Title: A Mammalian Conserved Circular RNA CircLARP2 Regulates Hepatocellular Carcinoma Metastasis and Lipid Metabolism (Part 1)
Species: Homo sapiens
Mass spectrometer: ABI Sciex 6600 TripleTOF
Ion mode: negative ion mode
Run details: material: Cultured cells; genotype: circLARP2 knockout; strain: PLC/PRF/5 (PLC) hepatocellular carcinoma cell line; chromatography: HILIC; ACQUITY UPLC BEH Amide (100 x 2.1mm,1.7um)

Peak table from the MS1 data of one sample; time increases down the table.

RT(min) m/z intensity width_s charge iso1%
1.76 200.014 1.1e3 10 - -
1.76 122.035 1.1e3 7 - -
1.76 211.037 1.1e3 12 - -
1.76 207.078 1.0e3 9 - -
1.77 775.547 2.8e3 10 - -
1.77 233.153 2.5e3 11 - -
1.77 418.064 1.3e3 15 - -
1.77 301.158 1.2e3 10 - -
1.77 503.146 1.2e3 23 - -
1.78 159.064 3.6e3 31 - -
1.78 255.232 3.5e3 25 - -
1.78 248.971 2.9e3 23 - -
1.78 804.588 2.6e3 6 - -
1.78 122.975 2.1e3 46 - -
1.78 134.894 1.9e3 21 - -
1.78 151.061 1.6e3 6 - -
1.78 888.642 1.6e3 5 - -
1.78 795.544 1.5e3 5 - -
1.78 756.552 1.4e3 13 - -
1.78 702.533 1.3e3 11 - -
1.78 741.516 1.2e3 3 - -
1.79 111.020 1.3e3 12 - -
1.79 177.038 1.1e3 4 - -
1.80 788.522 4.1e3 16 - -
1.80 760.503 1.1e3 6 - -
1.82 146.025 1.3e3 26 - -
1.82 803.590 1.0e3 6 - -
1.83 227.066 1.3e3 12 - -
1.84 1112.622 1.2e3 13 - -
1.86 767.543 3.4e3 20 - -
1.86 687.545 2.6e3 18 - -
1.86 199.168 1.7e3 8 - -
1.88 151.058 1.5e3 18 - -
1.89 789.529 2.4e3 23 - -
1.89 233.155 2.1e3 23 - -
1.89 822.568 2.0e3 14 - -
1.89 725.524 1.0e3 23 - -
1.89 754.573 1.0e3 9 - -
1.90 762.508 4.5e3 4 - -
1.90 728.556 2.7e3 13 - -
1.90 517.162 1.2e3 11 - -
1.90 218.066 1.1e3 13 - -
1.91 169.070 2.2e3 16 - -
1.91 739.508 2.0e3 24 - -
1.91 63.962 1.7e3 15 - -
1.91 447.119 1.5e3 11 - -
1.91 149.060 1.1e3 19 - -
1.92 132.048 4.4e3 14 - -
1.92 301.157 1.3e3 6 - -
1.94 794.547 5.1e3 33 - -
1.94 832.598 1.2e3 21 - -
1.94 881.605 1.1e3 3 - -
1.95 329.233 1.3e3 14 - -
1.95 752.551 1.2e3 23 - -
1.97 171.137 3.8e3 7 - -
1.97 138.019 2.0e3 66 - -
1.97 842.580 1.9e3 11 - -
1.97 803.590 1.3e3 10 - -
1.98 119.049 1.5e3 29 - -
1.98 759.567 1.2e3 6 - -
1.99 723.513 3.3e3 13 1 61
1.99 281.251 1.6e3 6 - -
1.99 183.142 1.3e3 6 - -
2.01 366.119 8.0e3 18 - -
2.01 820.584 5.6e3 18 - -
2.01 715.508 3.9e3 12 - -
2.01 738.513 3.8e3 6 - -
2.01 805.585 2.5e3 16 1 48
2.01 795.551 2.0e3 27 1 79
2.01 199.170 1.8e3 42 - -
2.01 830.591 1.6e3 25 - -
2.01 179.035 1.5e3 21 - -
2.01 673.492 1.2e3 11 1 64
2.01 131.036 1.0e3 34 - -
2.02 789.524 2.8e3 6 - -
2.02 731.546 1.9e3 27 - -
2.02 447.126 1.5e3 16 - -
2.02 887.562 1.3e3 40 - -
2.02 146.024 1.1e3 28 - -
2.03 741.525 1.8e3 31 - -
2.03 128.050 1.8e3 37 - -
2.03 852.584 1.6e3 10 - -
2.03 864.578 1.4e3 20 1 63
2.04 764.522 7.3e3 34 1 47
2.04 702.540 3.0e3 16 - -
2.04 731.558 2.1e3 9 - -
2.04 281.247 1.7e3 28 - -
2.04 769.555 1.5e3 31 - -
2.04 89.024 1.2e3 58 - -
2.04 399.267 1.1e3 18 - -
2.04 155.061 1.1e3 42 - -
2.04 703.533 1.0e3 7 - -
2.05 762.517 4.5e3 18 - -
2.05 793.539 3.1e3 23 - -
2.05 144.045 2.5e3 60 - -
2.05 760.526 1.8e3 14 - -
2.07 714.509 8.7e3 32 - -
2.07 762.508 5.1e3 6 - -
2.07 772.530 4.6e3 40 - -
2.07 728.550 3.1e3 12 1 41
2.07 802.590 2.5e3 24 - -
2.07 778.558 1.6e3 18 - -
2.07 866.585 1.3e3 26 - -
2.07 725.517 1.1e3 6 - -
2.07 853.579 1.0e3 17 - -
2.08 768.550 3.5e3 31 - -
2.08 736.498 1.5e3 27 - -
2.09 385.251 3.9e3 8 - -
2.09 842.595 2.5e3 26 1 48
2.09 691.506 1.1e3 11 - -
2.10 883.536 3.6e3 44 - -
2.10 77.040 3.2e3 11 - -
2.10 880.612 3.0e3 5 1 57
2.10 886.552 2.2e3 46 - -
2.10 852.574 1.9e3 6 - -
2.10 94.981 1.8e3 24 - -
2.10 509.133 1.7e3 9 - -
2.10 752.539 1.2e3 4 - -
2.10 265.046 1.1e3 9 - -
2.11 137.083 2.0e3 11 - -
2.11 477.109 1.5e3 11 - -
2.11 203.033 1.3e3 9 - -
2.13 385.254 3.9e3 16 1 26
2.13 690.506 2.6e3 19 - -
2.13 331.132 1.3e3 17 - -
2.14 159.066 2.7e3 17 - -
2.14 884.538 2.0e3 50 - -
2.14 428.112 1.8e3 16 1 26
2.14 724.530 1.6e3 9 1 57
2.14 866.598 1.3e3 7 - -
2.14 803.600 1.2e3 4 - -
2.14 183.007 1.1e3 12 - -
2.14 401.098 1.1e3 8 - -
2.15 249.063 2.1e3 4 - -
2.15 233.154 2.0e3 16 - -
2.15 731.247 1.4e3 13 - -
2.15 158.030 1.3e3 14 - -
2.16 250.054 5.0e3 20 1 18
2.16 753.225 1.7e3 10 1 36
2.16 331.128 1.2e3 16 - -
2.16 731.236 1.1e3 13 1 54
2.17 450.095 5.7e3 16 1 20
2.17 169.098 3.8e3 24 1 11
2.17 141.016 3.0e3 24 - -
2.17 173.118 2.4e3 21 - -
2.17 447.120 2.1e3 11 - -
2.17 291.097 2.1e3 16 1 22
2.17 185.153 1.6e3 11 - -
2.17 423.074 1.6e3 12 - -
2.17 149.061 1.5e3 14 - -
2.17 234.064 1.3e3 8 - -
2.18 255.114 3.6e3 21 - -
2.18 248.974 2.0e3 15 - -
2.18 699.220 1.8e3 10 - -
2.18 428.116 1.6e3 6 - -
2.20 688.494 4.9e3 18 - -
2.20 355.066 1.7e3 6 - -
2.20 736.509 1.2e3 4 - -
2.20 228.159 1.1e3 9 - -
2.20 703.545 1.0e3 5 - -
2.21 721.196 3.5e3 8 1 45
2.22 391.050 3.0e3 10 1 23
2.22 87.009 2.6e3 21 - -
2.22 699.213 1.6e3 13 1 51
2.22 335.092 1.0e3 13 - -
2.23 415.092 5.0e3 9 1 22
2.23 74.007 4.2e3 14 - -
2.23 689.174 4.1e3 6 1 34
2.23 885.550 3.9e3 50 - -
2.23 419.067 2.1e3 6 - -
2.23 409.272 1.6e3 11 1 31
2.24 117.035 1.3e3 15 - -
2.26 248.970 2.1e3 18 - -
2.26 217.003 1.0e3 13 - -
2.27 687.544 3.7e3 28 - -
2.27 76.970 1.7e3 46 - -
2.28 800.562 5.9e3 8 1 53
2.28 874.599 3.5e3 4 1 53
2.28 690.515 2.0e3 5 - -
2.28 506.323 1.5e3 19 - -
2.28 887.569 1.2e3 29 1 76
2.28 113.024 1.1e3 9 - -
2.29 848.583 9.0e3 5 1 48
2.29 802.573 6.8e3 4 - -
2.29 859.531 1.3e3 35 1 52
2.29 265.151 1.1e3 8 - -
2.30 850.597 7.1e3 6 1 45
2.30 876.609 4.2e3 6 1 62
2.30 878.623 2.3e3 6 - -
2.30 225.114 1.3e3 11 - -
2.32 824.582 5.2e3 5 1 54
2.32 890.591 5.0e3 4 1 56
2.32 852.611 4.5e3 4 1 46
2.32 868.607 2.7e3 7 1 69
2.32 857.516 1.6e3 33 1 52
2.32 225.111 1.2e3 6 - -
2.33 864.579 9.3e3 5 1 61
2.33 866.589 7.3e3 5 1 40
2.33 778.572 5.1e3 6 1 41
2.33 892.604 3.1e3 6 1 56
2.33 831.496 1.6e3 7 1 61
2.33 143.069 1.0e3 13 - -
2.34 828.603 3.4e3 6 1 59
2.34 870.627 1.7e3 4 1 60
2.35 840.575 7.1e3 5 1 54
2.35 327.234 5.6e3 6 1 26
2.35 754.574 4.6e3 4 1 52
2.35 171.138 3.7e3 20 - -
2.35 524.274 1.7e3 11 1 31
2.35 187.041 1.6e3 12 - -
2.35 509.287 1.5e3 16 1 42
2.35 292.069 1.2e3 10 - -
2.35 797.587 1.2e3 5 - -
2.35 846.436 1.2e3 7 - -
2.36 436.283 2.3e3 11 1 33
2.36 872.636 2.3e3 5 1 56
2.36 838.565 2.2e3 4 1 46
2.36 132.047 2.0e3 6 - -
2.36 255.232 1.9e3 10 - -
2.36 328.230 1.7e3 4 - -
2.36 462.302 1.4e3 4 - -
2.36 219.178 1.1e3 7 - -
2.36 782.567 1.1e3 5 - -
2.37 842.591 9.2e3 5 1 44
2.37 802.588 9.2e3 7 1 51
2.37 732.503 2.9e3 8 1 61
2.37 814.558 2.3e3 6 - -
2.37 185.154 1.7e3 28 - -
2.37 744.172 1.2e3 4 - -
2.37 858.625 1.1e3 6 1 58
2.38 830.601 5.2e3 9 - -
2.38 778.560 3.8e3 8 - -
2.38 814.570 2.4e3 7 - -
2.38 329.248 1.1e3 7 - -
2.38 735.517 1.0e3 6 - -
2.39 821.570 7.3e3 8 1 44
2.39 752.544 5.7e3 3 - -
2.39 756.555 5.4e3 8 1 42
2.39 830.589 4.8e3 7 1 59
2.39 832.603 3.1e3 6 1 46
2.39 256.094 2.3e3 12 - -
2.39 124.050 1.3e3 9 - -
2.39 710.508 1.1e3 5 - -
2.41 758.567 4.4e3 7 - -
2.41 303.232 2.3e3 5 1 26
2.42 795.549 2.9e3 6 - -
2.42 753.530 2.9e3 3 - -
2.42 696.500 1.5e3 8 - -
2.42 500.276 1.4e3 10 - -
2.42 183.003 1.1e3 11 - -
2.43 301.158 4.7e3 11 1 22
2.43 498.289 2.3e3 15 1 50
2.43 233.153 1.8e3 3 - -
2.43 307.116 1.1e3 4 - -
2.44 736.498 8.5e3 4 1 49
2.44 731.548 5.5e3 8 - -
2.44 267.170 1.6e3 8 - -
2.44 253.216 1.3e3 8 - -
2.44 248.974 1.3e3 4 - -
2.44 580.363 1.3e3 19 - -
2.45 61.018 3.7e3 87 - -
2.45 171.140 3.5e3 5 - -
2.45 152.033 1.2e3 10 - -
2.45 645.449 1.1e3 7 - -
2.46 159.062 2.3e3 5 - -
2.46 796.530 1.2e3 4 - -
2.47 729.528 4.3e3 4 - -
2.47 712.492 4.2e3 4 1 45
2.47 281.248 2.7e3 11 1 30
2.47 676.499 1.6e3 5 - -
2.47 480.309 1.6e3 21 1 36
2.47 824.544 1.0e3 8 - -
2.48 662.475 3.9e3 5 1 41
2.48 478.294 1.8e3 17 - -
2.48 800.498 1.1e3 10 - -
2.50 131.070 2.8e3 25 - -
2.51 147.045 3.7e3 28 - -
2.51 827.518 1.7e3 8 1 66
2.51 117.056 1.4e3 11 - -
2.51 250.143 1.2e3 20 - -
2.52 801.498 1.7e3 6 - -
2.53 119.049 1.5e3 16 - -
2.53 554.348 1.3e3 11 1 35
2.53 214.147 1.1e3 6 - -
2.53 773.471 1.1e3 5 - -
2.54 74.007 5.7e3 9 - -
2.54 248.971 2.1e3 16 - -
2.55 415.094 4.9e3 7 1 24
2.55 128.009 2.9e3 6 - -
2.55 484.092 1.6e3 5 - -
2.55 667.188 1.4e3 6 - -
2.55 232.046 1.3e3 14 - -
2.55 434.044 1.2e3 6 - -
2.55 126.002 1.1e3 11 - -
2.57 171.059 3.2e3 9 1 13
2.57 128.011 2.2e3 9 - -
2.58 689.174 8.8e3 6 1 34
2.58 391.050 4.7e3 9 1 19
2.58 117.034 1.1e3 12 - -
2.59 355.074 2.1e3 6 - -
2.62 135.047 2.9e3 15 - -
2.63 141.016 3.6e3 31 - -
2.63 634.408 2.0e3 4 1 48
2.63 599.143 1.6e3 7 1 35
2.64 200.056 7.2e3 8 1 10
2.64 131.071 3.0e3 16 1 9
2.64 152.035 1.9e3 14 - -
2.64 495.116 1.6e3 9 1 22
2.64 409.120 1.4e3 7 1 24
2.65 306.055 4.8e3 7 - -
2.65 111.021 3.5e3 11 - -
2.65 325.063 2.2e3 4 - -
2.65 347.045 1.2e3 5 - -
2.65 487.131 1.0e3 6 - -
2.66 217.003 1.7e3 18 - -
2.66 509.114 1.5e3 5 1 28
2.72 301.157 4.4e3 5 - -
2.72 534.319 2.7e3 4 - -
2.72 608.351 1.3e3 4 - -
2.72 584.313 1.3e3 4 - -
2.72 132.900 1.1e3 13 - -
2.74 135.894 2.4e3 38 - -
2.74 188.045 1.0e3 18 - -
2.74 686.534 1.0e3 4 - -
2.75 518.142 4.1e3 7 1 30
2.75 183.007 2.1e3 12 - -
2.75 315.090 1.5e3 17 - -
2.75 740.537 1.3e3 4 - -
2.75 122.979 1.3e3 5 - -
2.76 186.045 2.9e3 14 - -
2.76 345.146 1.9e3 6 - -
2.76 508.306 1.5e3 3 - -
2.76 373.103 1.5e3 5 - -
2.76 558.294 1.1e3 5 - -
2.76 143.106 1.1e3 19 - -
2.76 225.123 1.1e3 8 - -
2.76 268.798 1.0e3 8 - -
2.77 266.090 8.9e3 8 - -
2.77 112.052 6.6e3 8 - -
2.77 321.092 5.3e3 7 1 24
2.77 283.046 2.8e3 6 1 12
2.77 270.080 2.3e3 7 - -
2.77 394.122 1.6e3 7 - -
2.77 762.594 1.5e3 5 - -
2.77 440.137 1.3e3 3 - -
2.77 717.536 1.3e3 4 - -
2.78 552.271 8.6e3 5 - -
2.78 321.098 4.8e3 5 - -
2.78 554.286 3.4e3 5 - -
2.78 135.050 3.1e3 7 - -
2.78 794.549 2.2e3 6 - -
2.78 353.051 2.0e3 21 - -
2.78 226.144 1.6e3 5 - -
2.78 394.116 1.5e3 7 - -
2.78 219.173 1.3e3 17 - -
2.79 540.175 9.5e3 8 - -
2.79 255.114 5.3e3 5 - -
2.79 237.095 3.4e3 8 - -
2.79 689.546 2.5e3 8 - -
2.79 231.032 2.4e3 7 - -
2.79 219.175 1.9e3 6 - -
2.79 245.094 1.8e3 5 - -
2.79 529.270 1.8e3 5 - -
2.80 213.017 6.4e3 11 1 11
2.80 528.270 5.4e3 5 1 53
2.80 94.925 2.0e3 7 - -
2.80 543.176 2.0e3 7 - -
2.80 327.129 1.9e3 5 - -
2.80 248.975 1.8e3 5 - -
2.80 135.973 1.7e3 10 - -
2.80 267.089 1.4e3 5 - -
2.80 327.086 1.4e3 11 - -
2.80 147.046 1.3e3 9 - -
2.81 395.133 6.2e3 11 - -
2.81 507.287 3.1e3 5 - -
2.81 364.103 1.8e3 6 - -
2.81 330.058 1.3e3 5 - -
2.81 438.144 1.2e3 8 1 45
2.81 346.080 1.2e3 3 - -
2.83 289.101 5.6e3 7 1 25
2.83 306.073 3.5e3 9 - -
2.83 259.110 2.7e3 9 - -
2.83 480.270 1.9e3 8 - -
2.83 228.025 1.7e3 8 - -
2.83 845.629 1.6e3 7 1 62
2.83 197.095 1.5e3 11 - -
2.84 795.636 3.4e3 5 1 43
2.84 309.107 2.2e3 13 - -
2.84 659.522 2.2e3 7 1 52
2.84 451.123 2.0e3 15 - -
2.84 328.064 2.0e3 9 - -
2.84 248.970 1.8e3 13 - -
2.84 709.511 1.5e3 7 - -
2.84 849.653 1.1e3 7 - -
2.85 452.121 8.8e3 12 1 23
2.85 555.274 4.3e3 5 1 39
2.85 797.651 3.9e3 8 1 49
2.85 740.548 3.1e3 4 - -
2.85 205.066 2.6e3 7 - -
2.85 162.841 2.4e3 14 - -
